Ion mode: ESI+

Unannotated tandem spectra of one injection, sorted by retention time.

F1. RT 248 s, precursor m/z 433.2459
245.137,100|227.128,53|415.234,33|189.113,22|246.143,16|397.217,12|125.097,11|431.231,10|416.239,9|402.994,9|114.049,7|116.029,6|249.083,6|431.293,5|151.104,5|312.998,5|290.068,5|213.064,5|149.022,5|229.128,5|103.039,4|123.121,4|98.105,4|97.064,4|97.101,4|265.085,4|83.060,4|191.110,4|264.130,4|129.066,3|173.068,3|228.064,3|350.052,3|141.025,3|153.092,3|333.972,3

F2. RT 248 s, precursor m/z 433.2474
245.139,100|415.235,36|227.129,30|397.231,20|125.094,20|189.112,18|416.235,15|171.104,10|177.021,7|97.066,7|153.093,7|417.227,7|375.205,7|284.081,6|264.893,6|354.089,6|231.127,6|398.241,6|334.128,6|387.158,6|250.048,5|83.084,5|431.277,5|133.101,5|367.151,5|97.100,5|163.074,5|202.039,5|392.151,5|271.016,4|172.107,4|220.073,4|246.144,4|299.056,4|415.202,4|126.100,4

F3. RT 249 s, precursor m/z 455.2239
455.227,100|211.092,10|345.122,10|288.039,9|193.132,8|230.027,8|254.950,8|429.199,8|453.414,7|231.126,7|317.149,7|139.074,7|169.006,7|335.107,7|268.130,7|331.139,6|413.469,6|453.325,6|271.133,6|412.019,6|425.160,6|189.067,6|439.233,6|157.017,6|150.014,5|113.096,5|169.127,5|176.076,5|242.030,5|242.097,5|298.135,5|347.100,5|389.126,5|425.080,5|453.223,5|232.120,5

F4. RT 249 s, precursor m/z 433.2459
415.237,100|245.138,96|227.130,44|189.112,18|416.243,13|247.127,12|397.219,12|298.147,12|302.068,11|126.077,10|238.116,10|246.142,10|213.111,9|146.997,9|286.121,9|83.092,8|161.057,8|173.048,8|228.145,8|259.163,8|337.050,8|125.094,7|289.148,7|351.930,7|415.307,7|97.102,7|211.100,7|266.137,7|152.004,7|329.167,7|431.234,7|117.092,6|147.122,6|158.062,6|267.146,6|279.164,6

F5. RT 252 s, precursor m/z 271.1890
271.187,100|176.075,13|210.972,10|165.009,8|211.172,7|107.083,6|180.981,6|197.186,6|165.048,5|217.076,5|226.019,4

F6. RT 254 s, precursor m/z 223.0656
223.066,100|209.012,35|210.103,11|101.949,11|202.098,11|164.940,10|195.045,10|198.961,10|211.111,10|201.099,9|180.982,8|97.990,8|205.044,8|190.999,7|210.015,7|180.945,7|111.083,7

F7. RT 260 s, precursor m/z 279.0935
279.096,100|201.050,20|219.059,17|263.143,6|202.048,6|231.080,5|249.936,5|246.121,4|265.997,4|263.096,4|250.890,4|257.031,4|260.174,4|235.052,3|79.052,3|168.086,3|251.085,3|272.980,3|269.311,3

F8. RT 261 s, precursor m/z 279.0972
219.059,100|264.092,44|220.060,37|171.039,36|277.262,36|237.124,35|257.241,35|257.027,32|277.140,32|155.063,27|237.148,27|261.144,26|99.070,25|95.087,24|251.096,23|170.072,21|203.146,21|225.063,21|201.025,19

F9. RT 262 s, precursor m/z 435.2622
433.258,100|433.215,36|304.051,31|280.149,30|417.662,28|237.987,27|425.163,26|183.108,26|273.061,26|367.454,25|125.000,24|362.160,24|251.132,22|283.086,21|222.152,21|241.129,21|302.895,21|377.072,21|161.133,20|123.078,19|311.037,19|416.243,19|120.090,18|239.128,18|261.094,18|358.259,18|417.921,18|335.178,17|246.146,17|250.078,16|260.190,15|274.926,15|300.934,15|311.149,14|342.093,14|390.923,13

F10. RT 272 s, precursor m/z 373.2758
349.001,100|373.272,60|348.718,44|355.257,43|298.987,38|346.911,38|342.025,35|246.024,34|112.993,33|212.918,33|119.008,32|165.093,32|173.094,32|345.202,32|348.774,32|250.908,31|270.940,31|167.008,30|302.922,30|129.065,27|131.002,27|146.982,27|185.947,26|339.000,26|267.933,25|354.311,25|208.002,24|300.196,24|308.674,24|309.857,23|337.107,23|371.204,23

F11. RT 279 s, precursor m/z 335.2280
333.203,100|292.191,66|91.067,64|152.950,59|228.980,59|249.124,57|132.073,50|305.077,50|214.999,48|175.077,46|309.946,45|151.097,43|319.133,41|141.156,39|181.021,39|333.174,39|217.075,37|249.082,37|148.033,36|149.101,36|288.134,36|293.045,34|307.127,34|137.098,30|193.085,30|179.047,29|198.153,29|305.043,29

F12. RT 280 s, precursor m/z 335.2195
335.223,100|333.171,39|81.069,15|227.081,12|142.019,11|291.097,11|201.168,9|275.035,8|165.085,8|190.043,8|233.114,7|324.663,7|304.016,6|136.010,6|199.006,6|246.138,6|287.122,6|306.153,6|329.185,6|211.051,6|326.172,6|251.124,6|246.053,5|188.117,5|317.220,5|95.047,4

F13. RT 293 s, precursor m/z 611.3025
611.307,100|437.214,12|423.209,9|401.219,6|599.194,6|347.079,6|609.363,6|276.135,6|545.927,6|235.092,6|152.074,5|211.099,5|345.690,5|451.007,5|171.002,5|330.109,5|608.346,5|424.197,5|441.126,5|493.272,5|425.205,4|155.101,4|375.049,4|461.009,4|97.103,4|195.115,4|233.048,4|447.057,4|609.330,4|172.076,4|354.044,4|206.130,4|343.196,4|568.050,4|609.031,4|246.092,4

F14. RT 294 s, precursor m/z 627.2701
624.033,100|627.269,64|625.042,20|458.006,16|213.109,15|263.079,15|318.911,15|380.208,13|540.791,13|453.185,12|227.131,11|246.924,11|624.306,11|287.083,10|350.886,10|393.976,10|173.118,10|415.972,10|478.012,10|260.985,9|195.032,9|439.150,9|508.039,9|209.050,9|375.102,9|384.102,9|392.043,9|186.968,8|212.241,8|377.082,8|508.220,8|243.945,8|276.092,8|291.939,8|345.867,8|415.170,8

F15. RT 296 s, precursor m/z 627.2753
624.036,100|625.034,19|439.161,17|623.030,17|542.006,16|625.307,15|624.317,13|560.027,9|213.110,9|247.925,8|477.989,8|146.099,8|227.124,8|323.247,8|489.234,8|273.978,7|351.973,7|455.173,7|173.125,7|97.066,7|109.061,7|293.071,7|313.956,7|612.382,6|614.342,6|157.013,6|271.182,6|290.208,6|525.298,6|189.049,6|269.936,6|456.227,6|311.941,5|315.120,5|533.014,5|165.049,5

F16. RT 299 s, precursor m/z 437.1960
435.274,100|281.112,46|416.232,41|327.053,38|244.143,37|357.968,37|367.112,37|150.137,36|421.289,35|363.966,33|82.943,31|265.937,31|414.046,30|415.173,30|121.096,28|329.060,27|433.064,27|171.100,26|190.954,26|427.764,26|351.208,25|429.878,25|317.114,23|435.196,23|145.050,22|415.202,22|133.975,21

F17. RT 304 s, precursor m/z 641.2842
641.285,100|453.175,64|301.097,41|263.083,33|227.128,30|471.190,24|227.061,22|454.176,20|602.015,15|638.378,15|167.091,14|364.148,14|348.014,14|162.111,13|639.731,13|265.175,13|437.208,12|229.146,11|631.033,11|410.212,11|529.159,11|248.979,11|376.212,11|624.348,10|127.040,9|213.048,9|221.155,9|320.009,9|335.188,9|538.019,9|639.363,9|228.130,8|401.075,8|604.024,8|613.351,8|639.401,8

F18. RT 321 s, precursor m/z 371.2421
371.244,100|339.000,47|127.110,36|360.004,30|247.932,29|348.013,24|229.914,19|369.337,19|348.693,18|349.016,17|350.006,17|244.929,16|284.926,16|141.016,16|369.008,16|217.078,15|279.090,15|335.957,15|107.088,15|283.089,15|328.779,15|219.059,14|312.141,14|335.165,14|339.742,14|308.978,13|369.199,13|352.945,13

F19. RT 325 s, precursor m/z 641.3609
623.348,100|453.242,86|602.024,86|641.352,65|529.071,57|415.245,54|227.120,53|287.193,50|622.028,50|454.251,49|290.113,46|579.786,45|228.140,43|410.902,41|455.298,41|171.084,39|274.939,39|377.236,39|534.311,39|639.312,39|490.222,38|595.337,38|189.115,36|245.144,36|580.873,36|597.602,36|191.125,35|620.287,35|118.078,34|157.100,34|621.399,34|271.055,32|408.887,32|475.281,32|620.713,32|620.788,32

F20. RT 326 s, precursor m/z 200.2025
200.201,100|153.052,12|112.121,11|185.050,10|84.958,10|179.066,9|181.085,8|97.989,7|192.954,6|175.993,5

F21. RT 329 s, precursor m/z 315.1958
187.110,100|315.200,80|269.819,9|228.195,9|141.074,8|209.136,8|304.082,8|184.085,7|296.236,7|272.033,7|201.046,7|227.146,7|271.924,7|313.143,6|147.081,6|313.266,6|157.053,5|195.077,5|200.111,5|269.185,5|169.098,5|188.109,5|252.153,5|175.073,5|142.125,4|199.110,4|129.069,4|199.058,4

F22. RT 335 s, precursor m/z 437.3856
437.387,100|435.321,33|157.097,25|401.042,11|411.753,11|147.044,10|163.072,10|159.059,10|247.104,10|243.945,9|325.319,9|273.143,8|173.057,8|263.234,8|435.410,8|95.085,8|360.924,8|369.174,8|435.381,8|140.087,7|158.095,7|159.035,7|309.033,7|435.235,7|326.074,6|145.019,6|221.995,6|225.115,6|246.190,6|282.279,6|220.071,5|421.296,5

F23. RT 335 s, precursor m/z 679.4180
679.422,100|677.329,23|677.384,19|289.188,14|618.100,11|97.066,10|191.104,10|677.039,10|561.299,10|675.412,10|179.115,10|479.222,10|508.872,10|307.173,9|580.344,9|392.749,9|599.294,9|676.749,9|184.080,9|276.205,9|660.570,9|163.076,8|281.159,8|449.195,8|588.234,8|635.361,8|80.051,8|514.359,8|287.127,8|458.181,8|490.292,8|565.259,8|672.728,8|157.019,7|419.293,7|130.073,7

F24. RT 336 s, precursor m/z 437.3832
437.383,100|435.327,32|157.095,19|313.160,15|435.399,13|291.119,12|241.156,12|173.084,11|351.335,11|245.033,10|428.134,10|184.073,9|396.473,9|412.183,9|146.031,8|402.682,8|187.082,8|242.081,7|306.283,7|342.204,7|357.091,7|432.112,7|196.999,7|232.905,7|121.105,6|368.922,6|391.026,6|315.892,6|336.105,6|210.078,5|313.009,5|117.113,5|277.120,5|309.948,5|399.131,5

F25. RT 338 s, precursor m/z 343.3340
343.331,100|282.280,63|283.281,18|95.087,13|285.140,10|312.145,10|195.111,10|191.047,9|131.002,9|149.019,9|129.096,8|190.076,8|319.671,8|97.101,8|177.116,8|221.100,8|341.208,8|158.932,7|212.876,7|222.129,7|215.173,7|249.009,7|333.144,7|301.201,7|326.301,7|202.077,6|256.990,6|341.322,6

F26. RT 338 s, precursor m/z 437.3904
437.386,100|157.095,11|435.328,10|354.184,9|140.982,9|405.157,9|179.141,7|151.038,7|332.987,7|419.162,7|277.021,6|364.094,6|139.090,6|325.254,6|359.306,6|272.208,5|282.079,5|325.324,5|371.173,5|320.967,5|396.153,5|263.204,5|136.923,5|159.076,5|376.132,5|423.317,5

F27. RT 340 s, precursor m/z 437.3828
437.386,100|435.323,34|157.098,23|424.172,8|163.113,7|349.276,7|120.028,7|231.183,7|325.316,7|371.161,7|408.938,7|244.022,6|391.136,6|85.067,6|133.065,6|287.101,6|290.948,6|416.044,6|158.979,6|272.192,6|344.171,6|163.017,5|191.149,5|407.684,5|238.116,5|332.659,5|379.302,5|418.674,5|212.019,5|263.200,5|267.061,5|318.786,5|375.207,5|431.966,5|435.176,5|371.093,4

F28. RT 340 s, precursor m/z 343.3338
282.276,100|343.335,97|283.281,22|326.308,16|289.086,14|197.079,10|201.055,9|315.105,9|341.206,9|159.083,9|147.115,8|331.690,8|341.280,8|204.117,7|205.033,7|261.025,7|340.650,7|165.162,6|258.066,6|135.039,6|177.163,6|341.311,6

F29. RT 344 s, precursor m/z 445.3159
445.315,100|419.173,25|442.181,22|401.166,20|405.176,15|243.064,10|240.980,9|443.240,9|230.160,8|147.081,8|352.188,8|216.002,7|433.101,7|155.107,7|411.666,7|277.010,7|377.017,7|415.183,7|76.969,6|80.949,6|345.192,6|322.938,6|365.055,6|414.851,6|222.975,6|416.213,6|272.121,5|282.269,5|291.007,5|385.120,5|277.214,5|362.176,5|415.972,5|427.241,5

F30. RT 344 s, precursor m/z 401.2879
401.289,100|282.281,41|399.302,14|247.933,12|399.056,11|249.111,10|245.128,10|163.061,10|369.190,9|370.190,9|270.147,9|181.053,9|324.658,9|359.794,9|139.110,8|182.029,8|76.027,8|286.051,8|287.941,8|399.216,8|283.285,7|217.085,7|245.071,7|366.443,7|368.214,7|161.079,7|158.118,6|252.099,6|371.046,6|88.053,6|282.056,6|343.224,6|151.984,5|282.978,5|233.159,5|311.194,5
